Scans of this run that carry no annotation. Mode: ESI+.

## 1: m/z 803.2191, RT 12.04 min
> 803.217;1000
> 801.560;44
> 801.058;20
> 800.567;39
> 784.212;29
> 783.876;61
> 783.534;55
> 778.538;22
> 311.295;67
> 283.264;84

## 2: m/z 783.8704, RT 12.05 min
> 783.872;1000
> 782.037;22
> 781.607;36
> 781.526;29
> 780.527;22
> 749.078;20
> 650.952;31
> 650.463;33
> 628.956;22
> 148.005;36

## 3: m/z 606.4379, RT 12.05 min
> 606.438;1000
> 604.419;47
> 603.407;168
> 337.159;27
> 123.040;25

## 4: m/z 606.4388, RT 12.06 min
> 606.438;1000
> 604.409;60
> 604.329;22
> 603.415;138
> 312.305;23
> 233.126;23
> 197.079;22
> 137.057;35

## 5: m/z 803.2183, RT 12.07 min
> 803.218;1000
> 801.550;46
> 801.061;18
> 800.566;26
> 783.873;19
> 783.542;24
> 749.846;11
> 311.295;34
> 283.264;31
> 226.950;16

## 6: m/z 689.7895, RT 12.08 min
> 687.814;118
> 687.459;215
> 687.143;566
> 686.810;844
> 686.474;1000
> 686.137;532
> 667.792;209
> 667.464;421
> 667.124;705
> 666.794;598

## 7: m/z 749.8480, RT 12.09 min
> 749.849;1000
> 747.749;44
> 747.512;186
> 747.243;53
> 746.994;43
> 730.830;20
> 730.502;35
> 730.169;49
> 667.126;36
> 650.463;32

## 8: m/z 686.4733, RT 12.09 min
> 686.473;1000
> 684.441;30
> 683.447;34
> 668.128;36
> 667.795;81
> 667.462;181
> 667.127;283
> 666.793;284
> 650.468;91
> 583.384;30

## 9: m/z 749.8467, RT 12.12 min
> 749.850;1000
> 747.739;28
> 747.517;161
> 747.253;50
> 746.993;37
> 730.837;24
> 730.507;43
> 730.170;50
> 650.978;30
> 650.471;22

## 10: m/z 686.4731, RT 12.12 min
> 686.473;1000
> 683.431;36
> 668.125;22
> 667.795;62
> 667.463;155
> 667.129;257
> 666.791;228
> 650.459;26
> 628.960;26
> 195.000;24

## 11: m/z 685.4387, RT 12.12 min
> 685.439;1000
> 683.424;136
> 682.091;65
> 668.143;63
> 667.796;134
> 667.460;208
> 667.128;556
> 666.798;509
> 650.459;80
> 209.080;86

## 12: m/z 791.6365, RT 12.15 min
> 791.635;1000
> 789.524;46
> 788.852;41
> 628.955;40
> 628.449;53
> 233.174;38
> 190.900;43
> 184.072;72
> 175.134;46
> 117.092;51

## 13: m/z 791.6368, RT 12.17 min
> 791.638;1000
> 789.555;32
> 789.490;37
> 789.187;31
> 788.583;31
> 623.532;43
> 190.901;73
> 184.074;32
> 181.082;35
> 175.134;54

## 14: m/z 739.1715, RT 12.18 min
> 739.171;1000
> 737.495;130
> 736.742;249
> 736.489;269
> 736.239;251
> 735.996;156
> 719.833;150
> 719.492;146
> 606.441;196
> 189.149;110

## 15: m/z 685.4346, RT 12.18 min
> 685.435;1000
> 683.432;127
> 682.432;130
> 682.091;94
> 667.789;135
> 667.465;275
> 667.125;631
> 666.791;487
> 650.962;89
> 619.437;113

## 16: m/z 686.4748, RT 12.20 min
> 686.475;1000
> 684.498;10
> 684.444;12
> 683.440;13
> 667.790;13
> 667.468;49
> 667.132;43
> 666.793;76
> 177.089;11
> 173.158;10

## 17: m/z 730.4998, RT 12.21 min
> 730.502;1000
> 687.442;47
> 686.441;131
> 686.142;46
> 629.449;46
> 628.954;95
> 628.450;148
> 487.330;44
> 371.236;52
> 209.079;39

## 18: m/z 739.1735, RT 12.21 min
> 739.177;1000
> 737.506;133
> 736.743;81
> 736.498;208
> 736.246;79
> 735.991;174
> 725.233;60
> 606.947;69
> 606.432;73
> 131.106;103

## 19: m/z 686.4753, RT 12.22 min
> 686.475;1000
> 684.429;9
> 683.451;18
> 681.578;9
> 667.788;19
> 667.463;19
> 667.127;36
> 666.797;54
> 195.003;11
> 137.057;9

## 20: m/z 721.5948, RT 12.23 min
> 721.595;1000
> 719.826;449
> 719.490;395
> 719.280;21
> 719.050;22
> 718.525;27
> 718.477;27
> 685.434;41
> 680.141;23
> 666.795;32

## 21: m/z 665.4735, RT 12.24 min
> 663.541;169
> 663.433;1000
> 663.346;185
> 662.585;304
> 662.475;313
> 495.270;331
> 312.299;169
> 311.300;239
> 223.105;179

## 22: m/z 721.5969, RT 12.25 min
> 721.595;1000
> 719.827;168
> 719.490;190
> 685.440;26
> 680.819;12
> 680.466;14
> 667.457;8
> 606.433;9
> 117.092;9

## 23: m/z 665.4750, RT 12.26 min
> 663.596;206
> 663.430;1000
> 662.581;174
> 662.459;132
> 495.262;238
> 312.300;130
> 311.293;263
> 197.076;154
> 173.154;191

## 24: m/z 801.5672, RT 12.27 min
> 801.559;495
> 799.207;249
> 798.884;214
> 798.535;532
> 798.209;936
> 798.050;293
> 797.873;1000
> 783.523;217
> 749.844;387
> 283.114;249

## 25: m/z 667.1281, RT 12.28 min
> 667.127;1000
> 665.612;9
> 665.549;8
> 665.417;11
> 664.605;14
> 664.437;17
> 663.431;16
> 311.294;10
> 303.193;9
> 117.094;7

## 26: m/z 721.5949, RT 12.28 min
> 721.594;1000
> 719.823;80
> 719.494;84
> 718.478;6
> 685.452;7
> 680.466;10
> 680.132;12
> 551.319;7

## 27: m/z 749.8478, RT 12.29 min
> 749.848;1000
> 747.995;11
> 747.755;11
> 747.600;20
> 747.515;62
> 747.412;8
> 747.242;10
> 746.472;9
> 189.150;8
> 131.107;14

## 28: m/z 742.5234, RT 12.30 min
> 740.849;48
> 740.495;72
> 740.172;199
> 739.842;328
> 739.786;75
> 739.507;1000
> 739.173;893
> 738.838;735
> 606.444;51
> 189.152;57

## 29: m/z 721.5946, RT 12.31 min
> 721.595;1000
> 719.824;34
> 719.487;52
> 686.138;7
> 685.439;8
> 680.468;6

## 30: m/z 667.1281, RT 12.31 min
> 667.128;1000
> 665.602;10
> 664.599;15
> 664.449;27
> 663.443;18
> 311.294;24
> 303.187;16
> 233.179;8
> 214.156;13
> 115.112;8

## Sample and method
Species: Homo sapiens
Mass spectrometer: maXis
Study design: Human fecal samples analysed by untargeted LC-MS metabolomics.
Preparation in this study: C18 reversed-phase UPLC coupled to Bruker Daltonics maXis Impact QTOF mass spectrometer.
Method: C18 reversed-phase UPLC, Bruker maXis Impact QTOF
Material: feces
Title: ONR - Human- QTOF
Tags: human, fecal
